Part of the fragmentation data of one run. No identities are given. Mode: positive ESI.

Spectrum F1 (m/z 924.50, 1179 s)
562.3274	100
546.3506	75
563.3278	35
547.3577	23
917.9881	9
564.3320	9
503.2526	8
920.0092	8
920.4257	7
917.5432	7
905.4530	6
922.0064	6
565.3395	6
903.0416	6
915.5128	6
915.9914	6
908.6492	5
524.3610	5
902.0488	5
808.3005	5
920.5516	5
919.0038	5
694.3928	4
909.6549	4
487.2772	4
914.3238	4
916.9628	4
910.5320	4
908.4684	4
104.1086	4
786.0956	4
916.5053	4
907.2703	3
888.2025	3
754.3550	3
636.2661	3

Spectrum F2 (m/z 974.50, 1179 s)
562.3273	100
546.3576	66
563.3303	31
547.3561	26
564.3310	10
524.3661	8
503.2631	6
958.6868	5
967.5748	4
959.6290	4
952.6133	4
965.5326	4
565.3323	4
487.2700	3
966.5391	3
964.0316	3
954.6522	3
916.1804	3
104.1071	3
950.5532	3
548.3601	3
965.3256	3
964.5930	2
955.4828	2
961.9927	2
970.6437	2
962.5657	2
961.9438	2
958.1694	2
951.5146	2
298.3427	2

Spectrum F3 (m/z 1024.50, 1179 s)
562.3270	100
546.3510	55
563.3300	34
547.3514	21
524.3679	15
564.3268	15
1000.6768	7
1010.6909	5
1008.6694	5
1009.6573	5
1001.6586	4
503.2479	4
1017.6818	3
525.3665	3
1003.6757	3
565.3240	3
1022.6567	3
1011.7161	3
548.3578	3
1002.6830	3
1011.6354	3
1003.5204	3
1021.5414	3
1018.6877	2
1006.6384	2
1004.5068	2
1001.4297	2
1005.6946	2
1004.6479	2

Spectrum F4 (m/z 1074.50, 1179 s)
562.3280	100
546.3527	44
1069.7152	42
563.3262	33
1070.7103	27
547.3594	15
564.3219	11
1067.9514	9
1068.6501	8
1054.7256	8
1052.6993	8
1050.6707	7
1071.7360	7
1072.7003	7
1063.0890	6
298.3440	5
1059.7151	5
1055.9132	5
1051.8859	5
1066.6642	5
1065.5938	5
1062.6027	5
565.3277	5
1050.7583	5
933.9767	4
1071.5570	4
1064.6410	4
1053.9185	4
1063.4570	4
503.2654	4
524.3715	4
1063.6534	4
1061.6708	4
1060.6813	4
1053.6399	4
1070.6287	4

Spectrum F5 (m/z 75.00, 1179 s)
59.0500	100
53.0020	10
69.0457	10
61.0317	10
58.0287	7
53.0376	4
72.0437	4
70.0724	4
57.0350	3
58.0706	3
60.0534	3
60.0792	3
56.0510	2
55.0511	2

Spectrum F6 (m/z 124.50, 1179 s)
118.0854	100
58.0654	69
59.0484	62
121.0283	56
65.0385	55
59.0720	24
77.0365	23
73.0648	20
72.0802	15
119.0879	14
108.0742	13
93.0576	13
70.0624	13
105.0672	12
91.0519	11
107.0539	11
114.0920	10
58.0269	10
79.0540	10
93.0317	9
122.0263	9
67.0562	8
81.0689	8
109.0065	8
120.0788	8
61.0660	8
92.0508	7
103.0517	7
61.0263	7
56.0496	7
71.0511	7
55.0540	7
57.0652	6
80.0493	6
51.0226	6
62.9305	6

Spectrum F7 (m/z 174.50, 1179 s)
158.1532	100
149.0221	85
135.0427	37
102.0883	21
170.0967	20
93.0667	19
145.0932	18
121.0279	18
171.1507	18
73.0634	17
144.0710	17
163.0397	16
158.0887	16
135.0987	16
162.1129	14
65.0373	14
105.0682	13
118.0563	13
150.0242	13
161.0968	13
157.0810	13
133.0627	13
131.0702	12
91.0528	12
95.0477	11
163.1246	11
107.0477	11
57.0685	11
89.0632	10
132.0831	10
168.0792	10
107.0840	9
146.0813	9
129.0684	9
136.0435	9
165.0868	9

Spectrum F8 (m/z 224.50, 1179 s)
149.0229	100
205.1590	45
207.1654	23
219.1744	18
177.0582	18
159.0644	18
220.1809	17
140.9998	13
91.0529	13
217.1068	13
214.0911	13
211.0739	11
221.1866	11
77.0388	10
145.0994	10
207.0336	10
121.0277	9
203.1450	9
107.0835	9
150.0266	9
176.1608	9
144.0922	8
55.0526	8
179.0780	8
206.1650	8
69.0685	8
175.1453	8
111.1178	7
119.0843	7
201.1317	7
93.0695	7
130.0722	7
147.0823	7
178.1283	7
160.0661	7
173.0763	7

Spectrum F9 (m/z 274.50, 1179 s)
149.0240	100
150.0269	18
74.0967	7
205.0867	6
57.0702	6
121.0293	5
60.0814	4
256.2985	3

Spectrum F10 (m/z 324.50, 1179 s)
181.0871	100
300.3548	57
149.0607	54
237.1509	52
107.0502	42
317.1201	36
147.0811	36
304.3019	33
310.2396	24
186.2239	22
301.1430	19
305.2798	18
295.2278	16
313.2592	16
57.0697	15
227.1991	13
281.2502	13
112.8966	12
263.2408	11
182.0912	10
91.0550	10
312.3312	10
311.2559	10
245.2303	9
89.0600	9
133.1000	9
307.1339	9
121.1012	8
149.0262	8
212.2419	8
310.3141	8
277.2189	8
279.2346	8
111.1183	8
219.0577	8
318.1241	8

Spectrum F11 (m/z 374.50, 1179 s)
331.2635	100
149.0242	87
349.2792	83
371.2967	78
355.2721	58
347.2617	49
368.3156	49
329.2503	47
319.2701	45
353.2686	39
305.2524	39
350.2992	38
343.2644	34
365.2735	33
369.2486	32
361.2771	31
133.1013	29
363.2993	28
227.2008	28
301.2555	27
332.2721	26
163.0774	26
317.2502	26
195.1323	24
303.2756	24
367.2871	23
345.2827	22
372.3003	22
359.3043	21
333.2817	21
366.2754	21
313.2533	21
330.2596	20
135.1188	20
261.2012	19
161.1337	19

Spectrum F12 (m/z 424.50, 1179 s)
401.3025	100
403.3231	87
421.3325	79
387.3243	61
419.3180	59
411.3249	53
405.3329	48
383.2948	44
359.2968	39
402.3139	39
409.3062	34
385.3150	33
414.3602	32
413.3403	31
391.2964	30
373.3084	28
355.2657	26
405.2464	25
393.3184	25
422.3340	24
404.3260	24
289.2194	24
406.2819	23
133.0988	23
388.3341	22
375.3212	22
171.1207	22
408.2938	21
419.2508	21
371.2915	21
185.1171	21
341.2763	20
420.3314	19
357.2935	19
315.2456	19
227.2011	19

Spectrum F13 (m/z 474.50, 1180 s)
461.3224	100
463.3407	88
447.3427	69
465.3550	67
421.3298	67
445.3333	66
341.0186	59
429.3365	52
403.3205	51
429.0857	47
459.3075	46
464.3332	46
427.3182	43
445.1164	41
401.3245	38
419.3189	37
452.3714	35
437.3409	35
449.3617	32
341.3025	31
387.3256	29
462.3281	29
439.3317	27
467.3534	27
317.2512	26
279.2328	26
466.3583	25
448.3477	25
460.3111	24
413.3454	24
411.3242	23
446.1202	23
431.3496	23
289.2154	22
385.3116	21
147.0661	21

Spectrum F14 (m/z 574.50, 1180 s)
562.3278	100
563.3326	53
503.2549	39
564.3320	28
104.1067	15
504.2592	12
565.3331	9
505.2531	6
524.3700	5
561.4895	4
559.4705	4
561.3185	3
184.0747	3
566.3416	3
86.0958	2
279.2336	2

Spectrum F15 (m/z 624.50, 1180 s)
562.3305	100
610.1849	61
617.4265	59
611.3558	52
546.3564	50
612.1856	38
355.0704	37
563.3388	33
611.1816	29
615.4351	28
184.0751	27
619.4863	26
612.3665	21
356.0688	20
620.2935	19
616.4445	19
487.2864	18
547.3559	17
564.3344	16
503.2543	15
605.4299	15
621.3962	14
618.4236	14
601.4735	14
621.2892	13
357.0728	13
600.4658	13
603.4165	13
619.4329	13
607.3583	13
610.4347	13
281.0515	12
221.0862	11
608.3475	11
609.4557	11
104.1085	11

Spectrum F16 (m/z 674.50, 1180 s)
184.0739	100
655.3838	77
562.3290	33
656.3813	28
661.4579	23
657.3841	20
662.4315	13
663.4265	10
659.4062	10
429.0938	9
658.3822	9
653.4302	8
563.3308	8
638.4518	8
653.3490	8
546.3596	7
654.4165	7
185.0763	7
341.0184	7
670.4905	7
651.4062	7
564.3314	6
664.4680	6
665.4091	6
355.0709	6
669.3510	6
133.0851	5

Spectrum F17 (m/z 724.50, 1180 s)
722.5106	100
713.4942	62
184.0746	60
562.3261	48
714.4995	27
700.4096	23
701.4125	22
701.5526	18
706.4753	15
715.5002	14
563.3122	13
716.5342	13
705.4792	13
703.5853	12
654.4314	10
702.5653	9
708.4874	9
669.4621	8
715.3387	8
717.5541	8
704.5161	8
709.4164	8
503.2569	8
718.5572	7
720.5472	7
722.4160	7
717.3747	7
719.5393	7
704.5725	7
702.4281	6
713.4115	6
655.4304	6
721.5897	6
721.4075	6
715.1567	6

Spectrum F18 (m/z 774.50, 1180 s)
758.5678	100
759.5740	53
184.0721	47
760.5817	35
761.5841	16
766.5358	12
562.3237	8
767.5535	6
737.4460	6
768.5793	5
185.0743	5
770.5151	5
762.5942	4
772.5657	3
758.2220	2
769.5775	2
564.3340	2
546.3532	2
771.5038	2
739.4558	2

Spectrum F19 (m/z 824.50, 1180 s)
810.5869	100
562.3260	88
184.0745	82
822.5367	61
808.5746	53
820.5241	51
811.5984	35
821.5355	35
809.5928	32
806.5545	29
563.3273	24
804.5461	19
813.5499	19
819.6096	18
812.5948	17
802.5294	14
761.4611	14
800.5395	14
818.6080	14
811.6578	14
564.3429	13
503.2601	13
807.5507	12
763.4581	11
546.3693	11
801.5510	11
803.6035	10
816.5870	10
765.4961	10
758.5862	9
805.6156	9
547.3387	8
817.5657	8
798.5016	8
810.4728	7
162.9555	7

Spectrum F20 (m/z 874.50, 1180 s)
562.3276	100
546.3481	21
858.5862	18
796.5381	16
862.5074	15
855.6168	15
563.3372	15
850.5880	15
861.5089	13
861.6254	13
855.4716	13
854.5912	12
564.3196	12
868.5609	11
856.5447	11
872.4715	10
850.5051	10
851.4875	9
865.5413	8
858.5192	8
867.5412	8
872.5315	8
854.4864	8
859.4609	8
565.3246	7
676.3638	7
864.6154	7
863.3867	7
851.5416	7
660.3968	7
713.5170	7
503.2630	7
870.4831	7
854.5467	7
597.4680	7
870.5310	6

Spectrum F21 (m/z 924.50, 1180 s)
562.3303	100
546.3560	63
563.3297	27
547.3574	27
564.3294	12
913.6212	7
920.0347	7
916.4124	7
922.0106	6
918.0099	6
911.6019	6
902.0604	5
503.2527	5
903.5515	5
907.5066	5
884.2378	5
912.4995	5
904.0576	5
524.3725	5
797.5246	5
770.1447	5
914.5624	5
900.5855	4
461.3025	4
620.4620	4
922.3419	4
906.2512	4
901.0427	4
487.2955	4
922.5949	4
907.0325	4
909.5925	4
901.5378	4
901.5887	4
298.3531	4
907.2514	4

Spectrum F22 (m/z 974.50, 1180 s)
562.3286	100
546.3538	65
563.3308	30
547.3565	21
524.3745	12
564.3322	8
503.2554	7
565.3310	5
955.5886	5
958.6459	4
548.3493	4
960.4124	4
956.1517	4
951.5669	4
971.5815	3
952.4645	3
972.6537	3
971.4737	3
962.1597	2
952.6258	2
950.6310	2
526.3812	2
960.9781	2
713.5067	2
487.2739	2
966.6516	2
549.2726	2
956.5134	2
964.5314	2
953.6728	2
958.1570	2
954.7017	2

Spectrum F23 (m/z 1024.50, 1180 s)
562.3232	100
546.3525	55
563.3278	33
564.3236	20
524.3679	16
547.3550	15
1011.6961	6
1010.7010	6
1000.6552	5
525.3742	5
548.3499	5
1012.7233	4
1009.6840	4
1001.6645	4
565.3342	4
1008.6989	3
1004.6254	3
1018.6432	3
1006.6904	3
503.2505	3
1015.6978	3
1009.5753	3
563.2389	3
1003.6835	2
1011.5834	2
822.5589	2
1007.6857	2
1005.6497	2

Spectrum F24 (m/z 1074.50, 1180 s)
562.3236	100
563.3243	37
546.3486	36
1070.7231	19
1069.7039	14
564.3300	12
1052.6643	9
547.3570	9
1069.9233	8
1054.7738	7
1061.5988	7
1050.7136	7
1051.6388	7
1056.7522	6
1068.9746	6
298.3516	6
1072.7015	5
1068.9398	5
796.5209	5
1067.9596	5
1050.7782	5
1066.6102	5
1063.7518	5
1066.6680	4
1064.6989	4
1071.6366	4
503.2494	4
1054.6040	4
1070.3624	4
1054.7262	4
1071.7084	4
1065.6448	4
1065.7057	3
1063.8900	3
1055.7438	3
1063.6010	3

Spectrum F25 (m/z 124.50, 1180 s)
118.0857	100
59.0491	51
65.0385	48
58.0652	43
121.0285	35
59.0727	19
122.0964	19
114.0920	14
77.0383	13
93.0340	13
119.0574	12
73.0631	11
72.0808	11
122.0390	11
55.0529	11
91.0543	10
119.0869	10
60.0491	9
102.0910	9
106.0595	9
109.0095	8
107.0560	8
66.0388	8
79.0521	8
121.0784	7
78.0368	7
92.0525	7
120.0828	6
94.0625	6
53.0393	6
80.0489	6
93.0522	5
56.0487	5
103.0543	5
58.0264	5
61.0301	5

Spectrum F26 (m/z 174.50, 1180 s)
158.1562	100
149.0252	54
135.0449	25
159.1600	15
121.0289	15
135.0950	14
163.0426	12
150.0271	12
102.0925	12
105.0710	11
167.0880	11
65.0390	10
170.0980	10
157.0905	10
162.1156	9
57.0696	8
136.0939	8
91.0540	8
107.0515	8
133.0663	8
55.0546	8
118.0828	8
112.8931	7
120.0794	7
161.1000	7
73.0663	7
77.0389	7
115.0545	7
148.0753	7
117.0608	7
151.1136	7
145.0649	7
59.0484	6
158.0962	6
88.0214	6
147.1070	6

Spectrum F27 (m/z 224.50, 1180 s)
149.0227	100
205.1589	66
159.0643	30
220.1848	20
219.1718	19
203.1446	17
217.1041	17
145.1021	15
222.1145	13
204.1445	13
91.0533	12
177.1273	11
121.0275	11
183.1142	11
177.0538	11
173.0775	10
178.1209	10
57.0692	10
206.1619	10
109.0975	9
73.0641	9
209.1069	9
176.1499	9
133.0982	9
207.1743	9
79.0540	8
140.9997	8
142.0692	8
147.1100	8
187.1515	8
163.1477	8
158.0269	8
77.0378	8
150.0240	8
151.0796	8
203.0630	8

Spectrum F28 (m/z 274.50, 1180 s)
149.0235	100
150.0272	12
74.0967	7
205.0867	6
57.0702	5
60.0809	4
121.0290	4
256.3001	3
71.0855	2

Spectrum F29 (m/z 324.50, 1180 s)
300.3544	100
181.0845	88
237.1482	62
304.3005	46
301.1424	42
149.0594	41
107.0485	41
147.0813	31
293.2361	28
317.1176	27
305.3023	27
295.2315	27
281.2548	25
182.0875	23
310.2396	21
186.2222	20
302.1429	19
307.2419	19
310.3103	18
227.1998	17
285.2457	16
319.2232	15
163.0781	13
314.3545	12
112.8924	12
133.0904	12
277.2183	12
253.1491	12
297.2602	11
161.1312	11
57.0690	11
91.0532	11
289.2446	11
98.9819	10
240.2684	10
321.2435	10

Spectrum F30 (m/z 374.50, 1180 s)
149.0222	100
349.2807	74
371.3009	57
331.2677	55
347.2610	55
319.2638	52
329.2493	46
343.2627	45
163.0750	42
363.3101	39
365.2749	36
330.2541	35
368.3189	35
353.2647	33
355.2695	30
333.2727	28
175.1476	28
195.1372	28
185.0826	28
369.2402	26
317.2451	26
365.2100	25
350.2901	25
372.3122	24
351.2466	24
227.1994	24
345.2852	24
371.2520	23
361.2797	23
299.1671	23
261.1750	22
301.2553	22
249.1844	22
231.2097	22
305.2574	21
107.0807	21

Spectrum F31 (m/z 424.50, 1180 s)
401.3033	100
403.3155	88
421.3299	79
419.3174	61
371.2931	52
387.3273	44
373.3053	42
405.3330	41
391.2926	41
404.3284	35
411.3218	35
385.3127	34
402.3134	33
359.2956	31
405.2428	29
414.3539	26
413.3358	26
420.3237	25
133.0974	25
422.3342	25
383.2954	25
377.3229	24
409.2884	23
407.2668	22
386.3105	22
367.2881	22
389.2831	20
406.3289	20
227.1942	19
353.2675	19
161.1324	19
407.3226	18
221.1512	17
289.2181	17
305.2422	17
195.1352	17

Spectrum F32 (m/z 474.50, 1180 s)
461.3226	100
465.3513	71
447.3459	66
463.3428	66
459.3028	65
421.3331	63
403.3252	59
341.0144	48
427.3215	46
445.3302	46
401.3246	44
445.1191	40
419.3183	38
341.3039	36
429.3344	35
437.3370	33
464.3326	31
451.3417	28
453.3615	25
446.3411	25
452.3674	23
387.3323	23
411.3314	23
455.3405	23
405.3328	23
439.3467	22
383.2950	22
413.3438	22
462.3339	22
449.3623	22
471.3403	22
429.0912	21
467.3371	20
279.2309	20
329.2492	20
448.3521	20

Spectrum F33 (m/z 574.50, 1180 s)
562.3302	100
563.3352	49
503.2581	37
564.3324	25
104.1082	14
504.2614	13
565.3350	9
505.2547	8
524.3738	7
559.4708	4
567.3368	4
561.4915	3
279.2325	3
571.3432	2
561.3196	2
560.4764	2
184.0753	2

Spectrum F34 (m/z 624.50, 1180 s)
562.3263	100
610.1851	72
617.4327	70
611.3592	69
355.0715	57
611.1856	51
546.3550	47
619.4701	43
612.1864	42
563.3291	35
615.4478	32
618.4334	29
607.3918	29
613.3718	24
184.0735	23
620.2936	23
503.2487	22
612.3635	22
356.0688	21
616.4378	19
620.4604	19
603.4255	19
614.3606	19
613.1977	18
605.3562	18
547.3557	17
605.4128	16
487.2887	15
622.2991	14
221.0823	14
609.4524	14
291.2317	14
604.3184	13
601.4282	13
564.3302	13
621.4581	13

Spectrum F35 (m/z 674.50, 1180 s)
184.0729	100
655.3807	87
656.3868	41
657.3890	32
562.3240	27
661.4390	26
662.4566	15
663.4265	14
546.3512	10
653.4193	9
666.4715	9
563.3316	8
659.3854	7
341.0172	7
660.4307	7
185.0791	7
429.0915	7
665.4467	6
431.0863	6
564.3284	6
654.4344	6
669.5018	5
133.0849	5
291.2330	5
651.2910	5
664.4620	5
657.5211	5
658.4664	5
355.0686	5
658.3719	5
638.4564	5

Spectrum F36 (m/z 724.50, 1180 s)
713.4974	100
722.4963	93
184.0732	73
562.3251	57
701.4084	35
714.4990	33
701.5639	27
654.4224	25
563.3241	22
715.4904	18
706.4911	17
700.4100	17
716.5151	15
720.5631	15
710.4980	15
703.5790	15
503.2454	13
718.5716	13
705.4611	12
655.4209	12
708.3877	11
718.3605	11
702.5287	11
717.5598	10
710.1907	10
719.3041	10
705.5712	10
712.1911	10
713.2023	9
709.4527	9
717.3519	9
702.3912	8
719.4380	8
185.0776	8
703.4042	7

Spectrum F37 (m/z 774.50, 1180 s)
758.5719	100
759.5787	54
184.0747	44
760.5853	36
761.5891	13
766.5521	9
562.3256	7
185.0784	6
737.4625	5
762.5976	4
767.5438	4
770.5157	3
768.5948	3
738.4481	3
563.3333	2
739.4648	2
758.2205	2
755.5193	2
771.5397	2

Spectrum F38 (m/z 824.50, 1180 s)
810.5994	100
822.5499	82
808.5859	74
184.0743	54
562.3307	53
811.6025	53
806.5467	46
820.5274	45
809.5915	31
821.5377	27
804.5440	23
807.5706	20
805.5546	18
563.3370	14
564.3333	13
758.5950	13
546.3511	13
812.6703	12
812.5991	11
764.4635	11
763.4644	11
800.5593	11
813.5437	11
818.6086	10
803.6434	10
761.4415	10
821.7277	10
804.6296	9
814.5701	8
813.6911	8
812.5571	8
765.4761	7
815.6407	7
819.3441	7
162.9575	6

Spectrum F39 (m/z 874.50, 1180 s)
562.3325	100
563.3369	41
856.5394	36
854.5810	25
822.5047	22
546.3560	19
862.5944	18
855.6221	18
870.4899	17
861.6185	17
868.5358	17
796.5187	16
797.5306	15
858.4869	13
184.0736	13
853.4471	12
859.5417	12
859.0948	11
503.2515	10
851.5441	10
863.5486	10
858.1347	10
852.0807	10
853.5978	9
855.4832	9
857.5610	9
864.5339	9
860.5454	9
871.5092	8
871.6141	8
872.0744	8
868.2918	8
868.4730	8
854.4913	8
862.3801	8
602.4811	7

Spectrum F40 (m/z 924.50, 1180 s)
562.3224	100
546.3513	56
563.3291	24
547.3483	15
922.5081	10
922.6637	10
564.3295	8
922.0038	8
908.2829	7
919.5749	7
694.3738	7
910.4733	6
913.3291	5
909.5505	5
504.2544	5
548.3495	5
906.2725	5
915.4728	4
902.0431	4
627.5385	4
902.5268	4
754.3399	4
503.2499	4
920.5562	4
922.3394	4
908.6205	4
298.3460	4
692.3854	4
561.3168	4
676.4164	4
903.6290	4
915.5497	4
565.3297	4
887.5099	4
628.5058	3
796.5345	3

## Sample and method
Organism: Homo sapiens
Mass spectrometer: TripleTOF 5600+
Clinical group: NASH without carcinoma
Material: serum
Method: SWATH positive mode
Dataset: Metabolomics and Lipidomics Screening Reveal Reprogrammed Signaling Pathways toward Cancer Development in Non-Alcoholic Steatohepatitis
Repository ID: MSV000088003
